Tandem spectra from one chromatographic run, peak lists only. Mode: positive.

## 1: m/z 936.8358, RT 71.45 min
653.588/100,
654.588/65,
625.530/53,
626.562/42,
655.664/14,
919.888/13,
627.637/10,
631.741/6,
918.956/5,
681.707/5

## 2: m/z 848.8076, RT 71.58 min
817.000/100,
650.630/51,
814.758/51,
831.235/46,
821.809/45,
725.207/44,
750.624/40,
839.086/38,
575.428/37,
562.291/34

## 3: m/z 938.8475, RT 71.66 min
184.073/100,
897.410/7,
754.130/7,
448.517/6,
660.050/6,
127.833/6,
652.984/6,
126.125/6,
166.977/5,
253.031/5

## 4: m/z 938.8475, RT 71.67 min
921.871/100,
920.944/43,
654.578/37,
656.647/32,
920.243/26,
655.844/25,
878.729/19,
853.890/19,
652.618/18,
902.822/17

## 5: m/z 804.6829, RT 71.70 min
786.887/100,
184.110/96,
552.291/49,
745.458/43,
699.525/29,
724.461/26,
655.371/23,
551.364/22,
531.556/22,
514.915/18

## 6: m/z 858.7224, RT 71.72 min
184.058/100,
602.461/83,
841.125/75,
840.127/68,
800.688/58,
814.301/43,
552.546/40,
573.748/36,
574.473/36,
579.313/34

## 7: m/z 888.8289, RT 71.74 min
632.556/100,
871.539/73,
604.510/69,
633.741/66,
852.776/65,
706.655/51,
636.420/51,
614.648/43,
860.595/41,
866.209/35

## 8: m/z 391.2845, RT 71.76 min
279.135/100,
149.017/74,
113.096/30,
261.077/22,
166.997/16,
373.390/5,
374.247/1,
259.857/1

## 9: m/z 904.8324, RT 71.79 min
605.569/100,
603.548/58,
845.640/56,
904.823/54,
887.858/34,
579.553/30,
577.520/23,
631.763/16,
633.636/13,
184.047/11

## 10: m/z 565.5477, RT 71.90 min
308.275/100,
309.268/88,
281.282/53,
290.287/40,
307.313/37,
253.204/30,
297.304/29,
289.319/24,
169.146/21,
225.244/21

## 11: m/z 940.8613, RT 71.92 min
880.786/100,
922.938/67,
881.844/50,
922.059/45,
563.597/33,
537.478/25,
923.954/24,
884.993/17,
387.248/14,
676.592/13

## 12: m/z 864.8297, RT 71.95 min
847.701/100,
591.540/31,
565.603/24,
564.636/22,
590.593/21,
579.620/18,
563.814/9,
551.591/8,
577.628/6,
589.637/6

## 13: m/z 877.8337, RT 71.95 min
818.650/100,
578.734/87,
604.460/78,
860.713/65,
859.545/63,
800.212/48,
518.605/45,
819.707/34,
483.380/29,
563.424/27

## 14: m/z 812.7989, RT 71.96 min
704.569/100,
795.007/96,
755.008/85,
489.376/63,
797.225/40,
584.682/40,
753.661/34,
774.810/32,
752.823/26,
608.707/24

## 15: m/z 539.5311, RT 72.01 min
521.453/100,
282.166/70,
281.285/64,
522.304/47,
264.284/44,
283.339/44,
299.343/40,
481.223/28,
225.230/27,
156.201/17

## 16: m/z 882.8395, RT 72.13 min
184.073/100,
581.541/15,
580.537/13,
609.571/10,
608.568/8,
579.533/4,
95.086/3,
185.077/3,
125.000/3,
607.566/2

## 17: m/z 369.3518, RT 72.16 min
243.202/100,
287.265/85,
233.213/83,
161.091/72,
259.292/65,
369.357/60,
147.083/60,
257.180/58,
203.148/58,
135.082/53

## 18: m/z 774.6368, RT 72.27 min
756.702/100,
772.611/50,
757.610/43,
738.982/41,
389.441/39,
743.829/39,
184.031/31,
714.545/30,
426.225/25,
522.686/24

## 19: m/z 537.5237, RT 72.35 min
520.160/100,
519.315/48,
281.282/39,
504.016/21,
477.297/20,
155.149/13,
225.247/12,
493.128/10,
297.346/8,
123.151/6

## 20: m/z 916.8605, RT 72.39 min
899.247/100,
898.372/51,
856.857/31,
874.881/29,
857.952/25,
617.628/25,
899.997/23,
882.743/20,
894.903/17,
657.628/17

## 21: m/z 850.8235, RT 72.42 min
184.073/100,
400.996/26,
577.516/21,
791.593/17,
551.497/15,
674.949/14,
398.998/10,
753.891/8,
207.960/8,
572.688/7

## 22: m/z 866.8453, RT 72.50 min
849.820/100,
593.682/91,
592.710/55,
565.589/35,
848.790/31,
579.528/23,
566.432/22,
567.626/19,
607.582/16,
591.623/15

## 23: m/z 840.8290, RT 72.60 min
822.650/100,
559.684/54,
814.867/47,
823.657/39,
489.329/33,
613.778/33,
815.937/32,
579.456/30,
782.966/27,
783.664/26

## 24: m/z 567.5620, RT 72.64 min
310.269/100,
311.370/50,
155.179/47,
169.211/45,
298.298/45,
309.186/44,
282.288/35,
170.156/31,
549.313/28,
226.194/26

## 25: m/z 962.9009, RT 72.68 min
663.659/100,
578.585/85,
689.709/80,
662.704/79,
579.578/68,
945.918/68,
688.720/57,
661.675/38,
577.617/22,
607.655/18

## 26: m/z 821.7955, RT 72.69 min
791.793/100,
637.270/94,
805.262/75,
803.481/72,
786.017/50,
764.385/44,
639.723/42,
799.613/40,
599.708/40,
794.776/38

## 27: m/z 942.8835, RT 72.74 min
184.073/100,
361.183/13,
389.208/8,
266.986/7,
381.988/5,
548.711/5,
512.309/5,
496.128/5,
185.075/5,
885.290/5

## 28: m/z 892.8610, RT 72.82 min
833.613/100,
709.700/52,
875.698/52,
679.568/43,
767.629/30,
781.205/29,
856.167/27,
870.778/26,
830.505/25,
685.765/25

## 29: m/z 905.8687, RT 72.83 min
606.684/100,
604.597/56,
605.750/55,
888.908/55,
578.600/47,
887.725/43,
603.614/25,
577.666/20,
846.766/20,
632.667/18

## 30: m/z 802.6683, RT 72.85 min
184.022/100,
784.689/12,
742.891/7,
546.550/3,
745.169/3,
704.807/3,
410.410/3,
721.258/3,
767.700/2,
510.560/2

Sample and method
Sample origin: Homo sapiens
MS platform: LTQ Orbitrap Velos
Treatment: mock infection
Method: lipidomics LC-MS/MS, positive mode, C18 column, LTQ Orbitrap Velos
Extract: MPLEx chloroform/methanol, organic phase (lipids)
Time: 0 h
Material: cultured lung cells, lipid extract
Strain: Calu-3
Study: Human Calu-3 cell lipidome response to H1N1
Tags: omics, lipidomics, H7N9
